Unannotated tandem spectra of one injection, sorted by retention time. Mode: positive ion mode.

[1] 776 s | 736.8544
       MZ  Relative
  90.9829        14
 158.9599        43
 158.9774        17
 200.9496        18
 216.9256        13
 226.9489       100
 261.9014        14
 352.8984        18
 362.9265        51
 381.2907        13
 381.3180        21
 410.8518        15
 430.9134        62
 431.9151        17
 432.9068        15
 462.8669        17
 465.2057        23
 466.2236        17
 498.8943        18
 515.9728        13
 533.1377        15
 566.8719        16
 567.9116        13
 580.2853        14
 636.8766        16
 641.1678        14
 670.1616        13
 702.8596        20

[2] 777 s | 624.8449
       MZ  Relative
 128.9554        11
 129.9903        10
 158.9628        17
 161.0139         9
 200.9503        25
 202.9567        12
 216.9239        36
 218.9201         7
 226.9517       100
 227.9522        18
 230.9327         8
 237.1127         7
 265.9590         9
 282.9762         8
 285.1060         8
 285.9165         7
 287.0887        10
 287.1899         7
 294.9297        10
 298.9191         7
 340.3663         9
 353.9201         7
 360.3682         8
 365.1288         7
 404.9055         7
 434.8887         7
 558.5082         8
 622.4100        10

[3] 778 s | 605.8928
       MZ  Relative
 129.9853        15
 135.0071         9
 158.9665        17
 197.9727         7
 200.9516       100
 213.9612         7
 217.1196         8
 218.9238        10
 226.9511        26
 227.9519         7
 237.1501        10
 265.9601        21
 266.9601         7
 294.9315         9
 295.0135         8
 299.1928         7
 301.2157         9
 306.9243         8
 311.9373         8
 336.9328        12
 362.9349         9
 370.8945         8
 395.1011         8
 420.8972        10
 422.8798         7
 434.8810         8
 603.3323         7
 603.3936         8

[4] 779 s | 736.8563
       MZ  Relative
 158.9656        18
 159.9606        18
 216.9264        16
 226.9517        56
 227.9642        20
 245.9497        17
 294.9396        26
 338.1682        17
 348.9984        16
 362.9247       100
 363.9321        17
 380.8920        15
 392.9171        17
 394.8802        17
 395.0977        16
 396.9274        16
 409.2091        18
 430.9195        61
 435.1556        15
 437.1797        15
 488.8953        18
 510.3260        21
 537.9478        16
 566.8880        29
 568.8863        16
 604.8624        16
 634.8796        31
 693.6793        17

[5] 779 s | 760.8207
       MZ  Relative
 158.9638        16
 179.1021        16
 200.9516        23
 216.9250        32
 218.9182        16
 226.9512       100
 227.9652        17
 266.9637        15
 284.9136        13
 311.9342        13
 352.9000        20
 354.8940        25
 357.9594        12
 362.9278        35
 363.9371        12
 364.9249        13
 402.9370        12
 404.9129        27
 418.9485        12
 420.8828        25
 422.8798        13
 430.9234        20
 437.1874        13
 474.9459        17
 489.8859        14
 549.9225        13
 554.5010        12
 626.8290        17

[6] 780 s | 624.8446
       MZ  Relative
  90.9757        12
 134.9981        10
 158.9617        12
 166.0918        12
 174.9529        14
 200.9560        30
 201.9592        15
 216.9231        45
 218.9224        20
 226.9513       100
 227.9522        10
 243.9469         9
 265.9599        21
 281.9337        10
 311.3019        11
 336.9197        24
 352.9076        10
 354.8973        11
 362.9203        10
 394.8841        13
 410.8573        10
 412.8849        13
 422.1767        13
 422.8640        12
 540.8829        11
 551.9125        10
 555.0822        10
 622.3626        10

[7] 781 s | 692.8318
       MZ  Relative
 133.1041        14
 158.9651        25
 176.9699        12
 200.9524        18
 216.9223        52
 217.9272        13
 218.9216        21
 226.9514       100
 227.9566        23
 227.9884        13
 245.9436        19
 265.9698        14
 268.9311        14
 284.9039        27
 284.9829        13
 298.9181        15
 300.9159        14
 336.9327        20
 362.9217        19
 404.9131        12
 420.8858        13
 422.8929        14
 423.1712        14
 430.4195        14
 430.9142        22
 434.8611        13
 462.8841        14
 546.8563        17

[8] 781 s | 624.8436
       MZ  Relative
 129.9840        15
 135.0051        12
 158.9673        23
 160.9716        12
 200.9492        31
 216.9231        99
 218.9213        40
 226.9523       100
 227.9583        13
 282.9506        13
 283.0410        10
 286.0355        11
 294.9321        16
 298.9278        16
 336.9342        15
 340.3556        13
 349.9398        17
 352.8969        12
 357.1430        17
 362.9264        11
 366.8932        17
 404.9116        23
 407.2792        11
 421.1308        18
 423.2735        11
 544.1557        11
 546.8796        12
 621.9261        18

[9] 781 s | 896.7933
       MZ  Relative
  90.9795        17
 158.9659        19
 200.9522        15
 216.9324        41
 226.9509       100
 318.9931        14
 336.9170        18
 352.8973        24
 362.9276        27
 363.9388        21
 419.0831        17
 420.8851        29
 422.9024        16
 430.9185        26
 432.9211        16
 437.8835        15
 472.8964        14
 488.8742        37
 489.8024        19
 490.8738        14
 498.8962        17
 502.9218        14
 556.8611        17
 558.8520        17
 561.4351        14
 604.7893        17
 624.8379        26
 626.8349        16

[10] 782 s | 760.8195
       MZ  Relative
 158.9607        20
 200.9508        12
 216.9262        22
 226.9495       100
 227.0785        16
 265.9566        11
 284.9075        30
 285.9341        14
 294.9386        17
 336.9211        16
 352.9003        26
 353.0624        12
 354.8988        34
 362.9197        33
 398.2604        12
 404.9178        18
 420.8878        23
 424.8878        14
 436.8549        12
 448.9377        13
 469.9235        13
 472.8961        35
 501.8774        17
 566.8704        13
 607.1107        12
 629.3373        16
 678.9661        14
 686.4331        13

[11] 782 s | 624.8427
       MZ  Relative
 134.9957        12
 139.0349        13
 148.9365        13
 158.9649        38
 200.9451        22
 201.9578        15
 216.9225        72
 218.9181        17
 226.9508       100
 232.9094        13
 265.9597        11
 284.9087        18
 284.9423        15
 285.9341        11
 294.9386        17
 311.2967        16
 340.3563        11
 342.8796        13
 352.8982        13
 352.9801        11
 353.0969        12
 354.9008        15
 388.8681        11
 404.9105        11
 472.8920        26
 485.8897        11
 502.9123        12
 540.8745        15

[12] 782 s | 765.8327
       MZ  Relative
 158.9628        30
 216.9262        19
 220.9220        15
 226.9510       100
 286.9125        14
 294.9407        17
 352.8948        15
 354.8934        23
 355.2046        18
 357.9215        16
 362.9236        18
 363.9292        28
 420.9070        27
 422.8736        28
 424.8960        15
 430.9139        37
 446.8823        14
 498.8903        26
 561.2505        15
 566.8969        15
 583.8690        20
 605.4299        19
 615.8309        14
 624.8616        15
 625.8922        23
 626.8784        14
 760.8302        14
 763.7670        14

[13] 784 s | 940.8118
       MZ  Relative
 158.9669        27
 226.9508       100
 227.2014        14
 231.0906        15
 242.9306        16
 320.2557        16
 362.9263        45
 363.9292        17
 393.2956        15
 404.9125        18
 430.9121        38
 432.9205        15
 442.8651        14
 498.8998        40
 500.9148        16
 566.8914        24
 600.8404        16
 600.8746        16
 667.8469        15
 668.8607        16
 669.1644        15
 669.8287        17
 678.8882        16
 694.8113        16
 702.8673        15
 770.8546        23
 838.8117        15
 906.8184        24

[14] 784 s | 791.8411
       MZ  Relative
 158.9646        30
 200.9465        15
 218.9269        26
 226.9530       100
 227.9557        19
 240.9286        19
 265.9532        15
 270.9682        18
 276.9368        18
 362.9249        35
 363.9406        15
 367.0261        17
 402.9286        16
 420.8811        16
 430.9102        28
 431.9149        16
 447.9145        19
 474.9309        16
 498.8922        25
 516.8879        19
 540.1143        17
 540.9017        15
 548.9098        16
 566.8934        14
 589.8518        16
 626.8484        15
 676.8660        18
 787.8790        15

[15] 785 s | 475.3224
       MZ  Relative
 135.0034         7
 140.9542         2
 158.9674         6
 198.0461         2
 200.0610         5
 200.9518        14
 201.0569         3
 202.0600         3
 206.8920         3
 219.0628         3
 226.9481         3
 252.8801         3
 253.1080         3
 261.1110         3
 268.1196         3
 274.9010         3
 289.0932         3
 326.9078         3
 344.0789         2
 377.1961         2
 385.2510         2
 387.8687         2
 389.3320         3
 415.3071         2
 465.3926         2
 468.9111         2
 473.3258         5
 475.3265       100

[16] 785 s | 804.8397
       MZ  Relative
 158.9624        15
 181.0759         8
 226.9510       100
 279.1507         8
 294.9433        18
 362.9256        26
 362.9814         8
 363.9405         8
 364.9101         8
 393.8965         9
 394.8678         8
 430.9141        32
 431.9168        24
 433.3562        10
 459.9262         9
 498.9017         9
 530.8558        14
 540.8897        17
 566.8904        25
 567.8972        10
 568.8822         9
 598.8527        12
 684.8085        11
 693.8426         8
 702.8782        24
 703.8655         8
 770.8487        11
 772.8481         9

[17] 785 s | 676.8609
       MZ  Relative
 135.0075        10
 158.9638        21
 200.9495        32
 226.9498        52
 226.9838        15
 242.9318        12
 243.9328        12
 265.9622        11
 272.9478        11
 294.9420        17
 319.1497        10
 336.9279       100
 352.8947         9
 362.9495        10
 363.2506        11
 404.9149        82
 405.9313        17
 430.9117        11
 447.9068        13
 463.2013        11
 467.2491        10
 472.9056        53
 474.9377        16
 515.9075        26
 540.8867        17
 564.9303        11
 609.3892        10
 651.8766        13

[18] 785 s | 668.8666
       MZ  Relative
 158.9637        15
 165.0549         8
 200.9534        14
 226.9521        57
 243.9379         8
 277.1858         9
 294.9432        20
 294.9870        12
 295.9414         9
 311.1407         8
 338.9338         9
 362.9276        47
 363.9241         8
 381.2864         8
 393.2930         8
 394.8941        12
 404.9076        11
 430.9129       100
 431.9281        12
 460.1738         9
 467.2577         8
 498.9025        42
 499.9201         8
 566.8976        36
 583.8796         9
 598.8409        10
 634.8858        11
 635.8774        11

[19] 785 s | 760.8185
       MZ  Relative
 135.0020         7
 158.9654        17
 200.9528        12
 216.9235        23
 217.9273        12
 226.9509       100
 227.9569         7
 270.9786         7
 276.9406         8
 284.9092         9
 336.9282        29
 352.8951        20
 362.9303        23
 363.9261         7
 404.9134        18
 415.0759         7
 420.8810        38
 421.9056        10
 422.8857        13
 430.9146        30
 472.8989        13
 477.8872         7
 540.8864        16
 556.8626         8
 608.8702        10
 609.8608         7
 638.8449         7
 676.8572        12

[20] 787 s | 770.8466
       MZ  Relative
 158.9645        20
 226.9521       100
 227.9525         6
 228.9537         3
 294.9410        15
 362.9272        46
 363.9331         5
 364.9284         3
 413.2685         3
 430.9152        48
 431.9243         4
 432.9305         2
 498.9094         7
 566.8890         4
 634.8770         6
 634.9338         3
 770.8422         2

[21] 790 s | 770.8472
       MZ  Relative
 158.9628        10
 226.9514       100
 227.9563         5
 244.9638         3
 294.9377        22
 362.9250        45
 363.9237         4
 413.2632         2
 414.2639         2
 430.9141        36
 431.9186         2
 435.1807         2
 437.8780         2
 448.9242         2
 498.8947         5
 566.8878         4
 567.9074         2
 634.8776         5
 702.8549         2

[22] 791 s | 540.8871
       MZ  Relative
 100.9038         4
 132.9845         3
 135.0048         3
 158.9628        11
 174.9541         7
 200.9526       100
 201.9511         6
 202.9554         3
 205.0692         4
 209.1130         3
 218.0736         3
 226.9512        20
 226.9885         4
 236.9233         3
 237.9230         3
 242.9389         3
 243.9404         3
 249.1431         3
 263.1176         4
 306.8545         3
 306.8913         4
 310.9260        10
 336.9309         5
 350.8630         3
 372.8978         3
 378.9007         3
 379.9249         3
 404.9123         6

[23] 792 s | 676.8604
       MZ  Relative
 158.9657         6
 200.9518       100
 226.9523        35
 242.9344         9
 268.9323        12
 306.8953         9
 310.9256         9
 334.9039         7
 336.9267        83
 341.1497         6
 362.9199        10
 362.9768         7
 364.9283         7
 378.9248         7
 379.9173         9
 398.1689         8
 404.9061        17
 407.9094         7
 424.8917         8
 440.8696         7
 443.9253         7
 446.9044        15
 447.8944         8
 498.9124         8
 510.8561         6
 514.8891         7
 578.8495         8
 582.8826         7

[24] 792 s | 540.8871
       MZ  Relative
 107.9660         5
 151.9878         6
 158.9639         9
 174.9586         7
 200.1409         5
 200.9517       100
 201.9577         6
 202.9544         7
 210.1187         5
 220.9249         5
 226.9494        24
 227.9454         6
 239.9349         5
 242.9281         5
 246.9523         5
 267.8715         6
 268.9402         5
 288.9268         6
 292.8948         5
 306.9139         5
 310.9281        13
 312.9189         6
 334.9039         5
 336.9221         5
 346.8672         5
 362.9313         5
 378.9109         9
 471.2487         5

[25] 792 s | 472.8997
       MZ  Relative
  65.9454        15
 114.0907        22
 132.9685         8
 135.0021        16
 137.0684        22
 158.9636        24
 174.9518        18
 200.0588        18
 200.9535       100
 201.0593        20
 201.9520        14
 207.0662        19
 226.9480        38
 236.9265        16
 242.9313        32
 266.9537        14
 268.1321        16
 268.9246        20
 288.1628        11
 288.9166        14
 292.8846        15
 304.9229        14
 310.9295        19
 313.1794        21
 357.1500        14
 366.8926        14
 471.2098        14
 471.2552        14

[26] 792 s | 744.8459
       MZ  Relative
 135.0072        11
 158.9637        20
 200.9515        58
 201.9492        13
 202.9516        12
 220.0738        11
 226.9511        56
 228.9596        16
 242.9205        12
 270.9771        27
 288.9171        13
 292.9084        12
 294.9521        16
 336.9251       100
 362.9283        39
 378.9095        11
 404.9168        50
 414.8804        12
 430.9107        25
 442.8693        11
 446.8569        12
 472.9020        17
 498.9079        11
 514.9802        13
 583.8831        11
 586.8809        14
 650.8649        11
 720.9778        12

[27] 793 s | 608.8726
       MZ  Relative
 158.9655         9
 199.9322        12
 200.9518       100
 220.9314         9
 226.9509        48
 242.9322         7
 262.9241         8
 268.9461        11
 280.1552        11
 288.9279        19
 292.9050         8
 298.9096         8
 304.9160         7
 307.9154         8
 334.9177         9
 336.9257        29
 350.8856        10
 354.8895         7
 364.4115         7
 369.9065         9
 398.8976        18
 402.8767        10
 415.8904         9
 447.9177         7
 455.8074         9
 472.8919         7
 514.8854         8
 530.8395         7

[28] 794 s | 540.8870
       MZ  Relative
 135.0038        11
 158.9642        33
 194.9352        10
 200.9524       100
 226.9465        27
 256.9051        10
 262.9105         8
 264.9480         9
 272.9472         8
 288.9171         8
 298.9199         9
 306.9140        10
 308.2158         9
 308.9192        11
 310.9232         9
 311.9129         8
 321.9032        10
 331.2103        12
 332.8857        12
 335.9209         9
 336.9320        17
 353.9191         8
 360.8831         9
 390.8387         9
 405.1728        14
 416.8448        10
 430.9104         9
 475.3229         9

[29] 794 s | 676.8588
       MZ  Relative
 155.1768        18
 158.9653        29
 200.9510       100
 226.9506        74
 246.9461        16
 262.9273        15
 281.9101        17
 288.9208        32
 289.9120        15
 293.9311        15
 304.8938        18
 307.8770        16
 330.9098        29
 336.9251        54
 337.9287        23
 340.9159        20
 362.9287        17
 404.9170        17
 418.8707        20
 430.8773        21
 430.9194        24
 446.9117        26
 449.8404        17
 460.8690        17
 470.8255        21
 522.8275        15
 531.2614        16
 642.4250        17

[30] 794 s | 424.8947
       MZ  Relative
  90.9753        14
 148.9499        19
 152.9525        11
 156.9469        16
 158.9613        26
 186.9198        16
 202.0143        12
 216.9262        11
 217.9856        16
 218.9004        11
 219.0947        14
 220.9339       100
 221.9247        21
 224.9423        16
 233.1068        13
 249.1558        13
 262.9112        13
 282.8900        20
 287.1334        22
 287.7981        13
 288.9240        14
 289.1467        11
 292.8914        12
 311.2910        12
 350.8893        12
 358.1512        14
 365.2211        16
 401.1768        12

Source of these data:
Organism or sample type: Acropora yongei
MS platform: maXis
Material: coral tissue extract
Extract: 70% methanol
Method: C18 UPLC, positive ESI, maXis Q-TOF
Project: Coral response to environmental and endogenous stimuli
